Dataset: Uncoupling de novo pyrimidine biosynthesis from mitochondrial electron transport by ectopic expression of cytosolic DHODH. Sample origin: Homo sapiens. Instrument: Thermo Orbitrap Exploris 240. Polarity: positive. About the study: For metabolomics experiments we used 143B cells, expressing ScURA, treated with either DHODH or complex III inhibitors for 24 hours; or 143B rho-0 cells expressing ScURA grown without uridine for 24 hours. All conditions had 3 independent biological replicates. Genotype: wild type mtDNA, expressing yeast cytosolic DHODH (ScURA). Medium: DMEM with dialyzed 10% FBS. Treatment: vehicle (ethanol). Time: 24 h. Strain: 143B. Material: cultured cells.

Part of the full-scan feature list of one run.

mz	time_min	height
205.086	17.76	8.0e4
149.023	17.77	2.2e5
209.154	17.77	1.0e5
198.953	17.80	1.1e6
272.258	17.80	2.4e5
60.056	17.82	2.3e5
410.041	17.82	1.3e5
254.248	17.82	9.5e4
104.071	17.84	9.3e5
231.186	17.84	1.3e5
182.118	17.84	8.3e4
111.092	17.85	1.9e5
391.284	17.87	1.1e5
90.091	17.88	1.3e5
247.181	17.90	8.6e4
220.170	17.90	8.0e4
462.845	17.91	9.0e4
419.316	17.93	1.3e5
431.385	17.96	6.8e4
340.894	17.99	8.5e4
432.023	17.99	7.9e4
264.899	18.02	2.8e5
338.342	18.04	5.7e5
383.400	18.07	1.3e5
680.481	18.12	1.7e5
310.192	18.12	1.7e5
146.165	18.13	6.8e5
708.512	18.13	1.3e5
663.454	18.13	1.1e5
362.876	18.13	6.8e4
194.085	18.15	8.7e5
139.123	18.34	1.7e5
128.954	18.37	5.0e5
286.881	18.37	9.2e4
202.922	18.39	8.3e4
113.107	18.40	3.6e5
128.954	18.43	5.5e5
194.085	18.45	6.5e5
171.113	18.50	1.1e6
128.954	18.63	5.7e5
115.123	18.63	4.7e5
72.081	18.71	2.9e5
104.071	18.72	7.7e5
158.165	18.74	9.9e4
186.912	18.75	8.3e4
234.918	18.85	2.4e5
171.113	18.87	9.5e5
274.910	18.87	1.3e5
315.301	18.98	3.3e5
85.076	19.03	3.5e5
103.087	19.03	2.0e5
98.071	19.03	1.4e5
128.954	19.12	5.6e5
115.123	19.12	4.3e5
194.085	19.14	5.3e5
104.071	19.19	6.2e5
143.154	19.20	1.4e5
171.113	19.45	7.2e5
184.181	19.46	2.0e5
239.149	19.49	3.1e5
171.113	19.54	7.2e5
85.076	19.54	3.1e5
103.087	19.54	1.5e5
98.071	19.54	7.8e4
104.071	19.58	5.8e5
212.212	19.59	1.9e5
171.113	19.66	6.8e5
128.954	19.66	5.0e5
171.149	19.70	5.3e5
194.085	19.70	4.4e5
171.113	19.79	6.9e5
230.248	19.83	7.4e4
171.113	19.87	6.9e5
85.076	19.90	2.3e5
98.071	19.90	2.2e5
103.087	19.90	8.7e4
171.113	19.95	7.0e5
85.076	19.98	5.4e5
103.087	19.98	2.2e5
98.071	19.98	1.0e5
128.954	19.99	4.7e5
171.113	20.09	7.1e5
85.076	20.11	1.1e6
103.087	20.11	4.5e5
98.071	20.11	4.2e5
101.071	20.11	1.1e5
171.113	20.24	7.5e5
85.076	20.29	3.1e5
98.071	20.29	1.4e5
103.087	20.29	1.2e5
85.076	20.35	4.2e5
103.087	20.35	1.5e5
194.085	20.38	3.6e5
114.091	20.40	1.2e5
128.954	20.43	4.4e5
85.076	20.46	4.6e5
103.087	20.46	1.8e5
98.071	20.46	1.6e5
171.113	20.48	8.2e5
104.071	20.48	6.3e5
128.954	20.50	4.3e5
194.085	20.56	3.5e5
104.071	20.63	6.5e5
85.076	20.69	5.2e5
98.071	20.69	2.2e5
103.087	20.69	1.7e5
171.113	20.72	8.7e5
128.954	20.77	4.3e5
128.954	20.88	4.3e5
171.113	20.96	9.4e5
128.954	20.98	4.3e5
194.085	21.04	3.8e5
104.071	21.09	7.5e5
234.077	21.09	5.5e5
85.076	21.09	3.4e5
103.087	21.09	1.6e5
171.113	21.11	9.6e5
98.071	21.14	8.6e4
171.113	21.17	1.0e6
194.085	21.17	4.0e5
104.071	21.22	7.6e5
234.077	21.29	5.8e5
194.085	21.40	4.0e5
171.113	21.42	1.0e6
234.077	21.45	5.8e5
234.077	21.51	6.0e5
128.954	21.51	3.9e5
171.113	21.56	1.1e6
234.077	21.63	6.1e5
85.076	21.64	3.1e5
98.071	21.64	1.6e5
103.087	21.64	1.3e5
171.113	21.69	1.1e6
104.071	21.69	8.6e5
171.149	21.69	5.1e5
194.085	21.71	4.0e5
130.159	21.71	2.0e5
85.076	21.72	3.4e5
103.087	21.72	1.5e5
98.071	21.72	1.4e5
194.085	21.77	4.1e5
128.954	21.77	3.8e5
104.071	21.87	8.8e5
234.077	21.87	6.4e5
171.113	21.88	1.1e6
103.087	22.11	4.9e5
98.071	22.11	3.5e5
101.071	22.11	1.6e5
122.071	22.11	9.6e4
112.087	22.11	8.2e4
194.085	22.14	4.2e5
104.071	22.19	9.4e5
194.085	22.19	4.3e5
85.076	22.37	2.0e5
98.071	22.37	1.1e5
103.087	22.37	1.0e5
194.085	22.41	4.4e5
85.076	22.46	3.2e5
103.087	22.46	1.2e5
104.071	22.53	1.1e6
234.077	22.53	7.3e5
234.077	22.62	7.5e5
194.085	22.72	4.4e5
194.085	22.82	4.5e5
194.085	22.93	4.9e5
